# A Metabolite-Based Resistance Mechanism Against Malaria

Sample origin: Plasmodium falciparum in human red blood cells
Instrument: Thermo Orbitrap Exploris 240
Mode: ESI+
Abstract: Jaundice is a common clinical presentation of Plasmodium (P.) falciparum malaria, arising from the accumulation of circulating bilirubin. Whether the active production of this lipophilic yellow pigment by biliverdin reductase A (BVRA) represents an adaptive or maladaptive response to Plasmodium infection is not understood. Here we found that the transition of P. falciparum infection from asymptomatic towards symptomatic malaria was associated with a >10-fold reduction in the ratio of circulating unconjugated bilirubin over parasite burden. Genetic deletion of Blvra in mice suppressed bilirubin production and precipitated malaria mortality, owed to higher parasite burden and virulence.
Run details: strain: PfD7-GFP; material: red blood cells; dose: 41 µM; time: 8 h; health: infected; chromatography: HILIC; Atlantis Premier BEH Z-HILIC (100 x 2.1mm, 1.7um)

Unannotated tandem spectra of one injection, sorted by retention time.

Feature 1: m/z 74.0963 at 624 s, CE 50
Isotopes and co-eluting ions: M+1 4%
46.0651   11;
74.0964   100

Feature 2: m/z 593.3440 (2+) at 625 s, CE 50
154.0915   98;
894.5601   100

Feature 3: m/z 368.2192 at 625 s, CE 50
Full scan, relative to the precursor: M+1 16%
72.3897   100;
159.7594   83;
173.3746   81;
310.1846   88;
317.9451   88

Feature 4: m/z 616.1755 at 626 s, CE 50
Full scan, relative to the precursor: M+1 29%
497.1418   41;
498.1483   76;
557.1677   46;
616.1743   100

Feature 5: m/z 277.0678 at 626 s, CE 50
52.0379   77;
80.3859   100;
194.8733   94;
214.4737   75;
241.7829   82

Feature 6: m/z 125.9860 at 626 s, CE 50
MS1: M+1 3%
84.9599   63;
108.0445   100

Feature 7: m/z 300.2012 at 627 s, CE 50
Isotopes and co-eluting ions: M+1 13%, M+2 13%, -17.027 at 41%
55.2433   94;
74.8105   99;
294.8301   100

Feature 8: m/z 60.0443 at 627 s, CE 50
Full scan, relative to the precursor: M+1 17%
42.0338   2;
43.0178   36;
60.0443   100

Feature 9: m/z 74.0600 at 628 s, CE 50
46.0651   100

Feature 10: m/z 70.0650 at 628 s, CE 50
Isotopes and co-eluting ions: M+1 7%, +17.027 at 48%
45.1241   15;
51.4756   18;
61.1734   16;
70.0650   100

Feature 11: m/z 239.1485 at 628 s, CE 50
66.9862   35;
69.0454   31;
70.0653   63;
88.0752   90;
89.0597   100;
100.9650   33;
131.1181   95;
202.9931   37

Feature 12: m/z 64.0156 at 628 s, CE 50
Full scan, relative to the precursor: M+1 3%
43.0843   97;
51.2194   100;
55.9158   92

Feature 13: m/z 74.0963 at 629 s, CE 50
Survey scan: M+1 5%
46.0650   11;
74.0964   100

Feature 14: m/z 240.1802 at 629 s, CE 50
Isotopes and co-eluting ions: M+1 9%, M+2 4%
56.9789   69;
88.6075   100

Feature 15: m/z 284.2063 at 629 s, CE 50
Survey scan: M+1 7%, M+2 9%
71.0911   90;
77.8707   100;
103.1979   88

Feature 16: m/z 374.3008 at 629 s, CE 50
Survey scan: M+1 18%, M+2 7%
53.5228   85;
75.3498   73;
86.3836   75;
103.8246   100;
106.1623   83;
215.1360   100

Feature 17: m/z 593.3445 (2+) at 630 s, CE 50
186.8428   93;
229.3096   100;
469.0616   88

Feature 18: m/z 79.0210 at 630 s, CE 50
52.6676   14;
79.0212   100

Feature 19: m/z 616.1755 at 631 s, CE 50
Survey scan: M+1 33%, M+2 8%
140.8371   17;
428.7093   15;
497.1441   44;
498.1460   73;
557.1631   72;
616.1770   100

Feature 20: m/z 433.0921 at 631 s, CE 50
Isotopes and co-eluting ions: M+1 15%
55.7229   83;
67.1755   86;
82.5824   91;
85.0823   80;
101.5369   100;
249.8210   94

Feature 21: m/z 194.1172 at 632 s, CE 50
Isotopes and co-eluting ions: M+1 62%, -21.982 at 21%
58.0651   40;
107.0492   28;
125.0763   8;
135.0439   100;
194.1175   85

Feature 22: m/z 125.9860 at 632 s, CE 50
72.0789   27;
92.9812   34;
108.0447   100

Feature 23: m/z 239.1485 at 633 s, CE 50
70.0650   33;
78.9264   29;
88.0756   49;
89.0598   100;
131.1182   63;
138.1540   30;
152.0378   36

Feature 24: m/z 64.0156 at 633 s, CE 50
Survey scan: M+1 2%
50.2468   96;
52.7466   100;
57.6193   92

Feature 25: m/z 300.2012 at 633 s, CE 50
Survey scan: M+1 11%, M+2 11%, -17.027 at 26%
69.1337   85;
73.6293   99;
89.0596   92;
145.9885   100;
222.4290   100;
287.2512   95

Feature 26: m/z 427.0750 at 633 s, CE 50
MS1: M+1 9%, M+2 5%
77.8934   45;
90.9135   44;
98.9752   100;
123.1389   45;
182.9978   43;
201.0082   44

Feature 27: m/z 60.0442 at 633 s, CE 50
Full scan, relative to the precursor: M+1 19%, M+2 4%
42.0338   1;
43.0178   35;
46.2258   1;
47.0122   1;
60.0443   100

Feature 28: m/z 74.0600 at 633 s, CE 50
46.0651   100;
74.0599   5

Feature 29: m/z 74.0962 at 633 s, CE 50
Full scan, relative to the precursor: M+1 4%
46.0650   10;
74.0963   100

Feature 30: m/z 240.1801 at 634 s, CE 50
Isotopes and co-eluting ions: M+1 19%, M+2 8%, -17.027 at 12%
59.2032   80;
73.5979   92;
94.9510   100;
95.0055   91;
222.4398   88;
235.7347   79

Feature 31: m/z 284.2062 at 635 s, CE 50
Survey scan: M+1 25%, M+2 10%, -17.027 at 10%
72.9528   87;
73.1989   97;
75.0094   85;
80.8418   92;
111.0127   100;
207.5537   95;
208.3638   90

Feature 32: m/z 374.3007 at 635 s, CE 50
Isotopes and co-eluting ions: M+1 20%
69.4598   82;
98.6175   76;
102.0338   82;
109.2804   84;
154.9278   75;
227.4578   76;
228.4246   100;
312.3478   85

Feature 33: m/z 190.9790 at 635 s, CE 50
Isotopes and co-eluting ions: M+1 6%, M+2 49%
46.2355   94;
80.5223   99;
106.8497   100

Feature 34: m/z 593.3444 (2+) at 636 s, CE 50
234.8545   100;
282.0581   89;
374.9594   93;
490.4677   99

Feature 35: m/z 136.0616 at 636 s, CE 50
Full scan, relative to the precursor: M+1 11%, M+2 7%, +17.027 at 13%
95.2325   12;
136.0617   100

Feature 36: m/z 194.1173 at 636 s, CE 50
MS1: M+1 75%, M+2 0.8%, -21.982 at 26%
58.0652   30;
106.9213   7;
107.0492   30;
135.0442   100;
194.1180   64

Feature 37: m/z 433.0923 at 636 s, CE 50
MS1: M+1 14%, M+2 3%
78.1340   35;
124.0179   32;
173.6137   34;
229.9979   37;
365.1073   100

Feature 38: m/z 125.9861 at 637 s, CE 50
46.1858   36;
52.5792   31;
53.9419   32;
66.4574   33;
108.0446   100

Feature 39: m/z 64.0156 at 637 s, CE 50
42.3035   94;
47.7940   86;
50.7370   93;
51.2260   100;
56.4770   88

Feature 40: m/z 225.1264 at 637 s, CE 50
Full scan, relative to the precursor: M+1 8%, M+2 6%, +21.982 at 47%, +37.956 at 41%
58.0651   100;
135.9720   25;
168.0691   88;
225.1287   58

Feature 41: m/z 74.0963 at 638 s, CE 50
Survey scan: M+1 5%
46.0650   10;
74.0964   100

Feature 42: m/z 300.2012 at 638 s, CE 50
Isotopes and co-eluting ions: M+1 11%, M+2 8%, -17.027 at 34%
51.3536   92;
97.7801   86;
151.0215   83;
202.2085   100

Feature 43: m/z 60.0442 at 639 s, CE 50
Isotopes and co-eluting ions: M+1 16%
42.0337   1;
43.0178   34;
43.9988   1;
60.0443   100

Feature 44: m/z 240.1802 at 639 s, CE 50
69.3969   50;
76.7077   50;
78.6148   49;
109.1125   46;
195.0808   100;
228.4312   54

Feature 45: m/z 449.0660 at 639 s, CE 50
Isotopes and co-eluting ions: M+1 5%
74.8988   96;
166.9624   100;
367.1865   91;
401.3100   90

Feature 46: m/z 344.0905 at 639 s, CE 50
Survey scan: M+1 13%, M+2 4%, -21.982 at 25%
153.0665   21;
225.0670   18;
241.0651   23;
326.0816   29;
344.0908   100

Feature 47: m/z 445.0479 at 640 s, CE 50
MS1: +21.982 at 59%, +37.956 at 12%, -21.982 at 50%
91.2751   88;
96.5593   100;
135.9639   78;
163.0483   90;
193.6338   93

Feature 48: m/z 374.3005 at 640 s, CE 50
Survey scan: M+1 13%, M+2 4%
57.0871   92;
59.0873   85;
140.9793   94;
262.2238   100

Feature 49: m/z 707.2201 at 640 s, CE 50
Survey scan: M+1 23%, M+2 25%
134.1798   84;
137.0341   92;
193.8613   100;
546.1774   100

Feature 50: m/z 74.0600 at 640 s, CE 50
46.0650   100

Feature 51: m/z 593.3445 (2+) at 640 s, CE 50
125.0050   90;
187.6526   94;
932.3339   100
